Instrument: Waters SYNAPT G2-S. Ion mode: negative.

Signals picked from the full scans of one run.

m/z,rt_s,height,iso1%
160.061,98,1.3e3,-
232.082,98,1.1e3,-
224.054,98,1.1e3,-
311.125,98,9.2e2,-
179.056,98,7.8e2,-
241.980,98,3.1e2,-
278.035,98,2.7e2,-
305.083,98,2.4e2,-
253.084,99,2.2e3,-
219.999,99,1.9e3,-
250.075,99,1.8e3,-
271.990,99,1.1e3,-
320.092,99,8.6e2,-
375.130,99,7.7e2,-
522.146,99,7.3e2,-
497.113,99,5.6e2,-
274.093,99,5.1e2,-
155.035,99,4.9e2,-
218.048,99,4.7e2,-
452.084,99,4.1e2,-
191.092,99,3.9e2,-
317.087,99,3.7e2,-
203.055,99,3.7e2,-
192.980,99,3.2e2,-
185.046,99,3.1e2,-
191.001,101,1.9e3,-
273.061,101,1.5e3,-
435.079,101,1.2e3,-
582.253,101,1.0e3,-
319.062,101,9.5e2,-
200.056,101,8.7e2,-
233.103,101,3.9e2,-
371.103,101,2.6e2,-
257.078,102,1.1e3,-
145.013,102,8.6e2,-
323.097,102,7.9e2,-
289.140,102,7.8e2,-
275.071,102,7.6e2,-
335.053,102,7.4e2,-
287.124,102,5.8e2,-
380.097,102,5.8e2,-
358.126,102,5.4e2,-
279.134,102,5.3e2,-
304.103,102,4.2e2,-
247.083,102,3.4e2,-
333.081,102,3.2e2,-
201.039,102,3.2e2,-
342.084,103,2.2e3,-
214.072,103,1.9e3,-
222.040,103,1.9e3,-
341.108,103,1.2e3,-
283.043,103,7.9e2,-
148.040,103,4.6e2,-
382.118,103,4.6e2,-
328.116,103,3.7e2,-
375.095,103,3.6e2,-
115.039,104,2.2e3,-
227.066,104,1.8e3,-
191.056,104,1.7e3,-
246.098,104,1.7e3,-
256.082,104,1.4e3,-
245.114,104,1.3e3,-
129.055,104,1.2e3,-
246.007,104,1.2e3,-
339.075,104,1.2e3,-
384.093,104,1.1e3,-
491.104,104,1.0e3,-
377.106,104,8.1e2,-
445.099,104,7.0e2,-
351.129,104,5.8e2,-
387.092,104,4.2e2,-
294.065,105,2.3e3,-
352.114,105,2.3e3,-
347.145,105,2.0e3,-
157.014,105,1.5e3,-
103.003,105,1.5e3,-
260.023,105,1.0e3,-
377.109,105,9.1e2,-
292.050,105,7.3e2,-
533.152,105,7.2e2,-
369.043,105,7.2e2,-
389.110,105,6.6e2,-
169.050,105,5.8e2,-
278.069,105,5.2e2,-
307.012,105,4.2e2,-
272.993,105,3.8e2,-
503.139,105,3.5e2,-
128.034,106,2.3e3,-
230.996,106,2.3e3,-
373.114,106,2.1e3,-
276.054,106,1.9e3,-
425.076,106,1.9e3,-
341.086,106,1.7e3,-
345.082,106,1.7e3,-
218.013,106,1.5e3,-
341.146,106,1.5e3,-
273.108,106,1.5e3,-
320.081,106,1.4e3,-
288.018,106,1.1e3,-
331.104,106,1.0e3,-
265.002,106,9.4e2,-
241.046,106,8.9e2,-
262.039,106,8.6e2,-
180.067,106,7.1e2,-
163.041,106,2.6e2,-
208.976,107,2.4e3,-
200.092,107,1.5e3,-
292.103,107,1.3e3,-
198.077,107,1.3e3,-
317.076,107,1.3e3,-
232.027,107,1.2e3,-
605.135,107,1.2e3,-
331.099,107,1.2e3,-
323.134,107,1.2e3,-
358.056,107,1.1e3,-
429.104,107,9.7e2,-
393.050,107,8.3e2,-
141.019,107,8.2e2,-
563.162,107,8.0e2,-
358.113,107,7.7e2,-
431.118,107,6.6e2,-
365.053,107,6.5e2,-
349.111,107,6.2e2,-
243.992,107,4.2e2,-
321.117,107,4.1e2,-
113.060,107,3.0e2,-
310.096,108,2.3e3,-
287.077,108,2.1e3,-
311.123,108,1.8e3,-
466.059,108,1.6e3,-
175.060,108,1.5e3,-
479.083,108,1.2e3,-
158.082,108,1.2e3,-
253.118,108,1.2e3,-
248.970,108,1.1e3,-
294.023,108,1.0e3,-
314.136,108,9.0e2,-
443.120,108,7.1e2,-
398.110,108,6.2e2,-
361.075,108,6.0e2,-
157.050,108,5.0e2,-
373.171,108,3.1e2,-
449.094,109,2.3e3,-
124.040,109,1.6e3,-
236.058,109,1.6e3,-
227.019,109,1.5e3,-
301.140,109,1.5e3,-
179.035,109,1.4e3,-
196.061,109,1.2e3,-
246.044,109,1.1e3,-
330.082,109,8.9e2,-
342.131,109,6.7e2,-
305.087,109,5.9e2,-
371.060,109,5.9e2,-
437.040,109,5.7e2,-
369.087,109,4.4e2,-
230.103,109,4.3e2,-
391.124,109,3.8e2,-
258.099,109,3.6e2,-
258.044,110,2.1e3,-
313.056,110,1.9e3,-
230.013,110,1.9e3,-
227.055,110,1.8e3,-
373.078,110,1.8e3,-
389.072,110,1.7e3,-
275.113,110,1.5e3,-
371.097,110,1.3e3,-
333.028,110,1.2e3,-
322.096,110,1.1e3,-
165.055,110,1.0e3,-
211.027,110,9.1e2,-
226.071,110,8.5e2,-
350.089,110,7.3e2,-
271.045,110,7.1e2,-
281.114,110,6.3e2,-
241.035,112,2.3e3,-
366.082,112,2.2e3,-
359.099,112,2.2e3,-
495.152,112,2.1e3,-
327.072,112,1.4e3,-
231.087,112,1.3e3,-
487.156,112,1.0e3,-
152.035,112,8.9e2,-
324.114,112,7.2e2,-
331.150,112,6.4e2,-
290.069,112,3.7e2,-
397.075,112,3.3e2,-
264.091,113,2.3e3,-
292.086,113,2.3e3,-
153.055,113,2.1e3,-
240.051,113,1.8e3,-
228.087,113,1.7e3,-
335.043,113,1.7e3,-
255.991,113,1.4e3,-
342.065,113,1.4e3,-
109.029,113,1.3e3,-
209.048,113,1.3e3,-
339.071,113,1.2e3,-
283.130,113,9.9e2,-
167.071,113,8.6e2,-
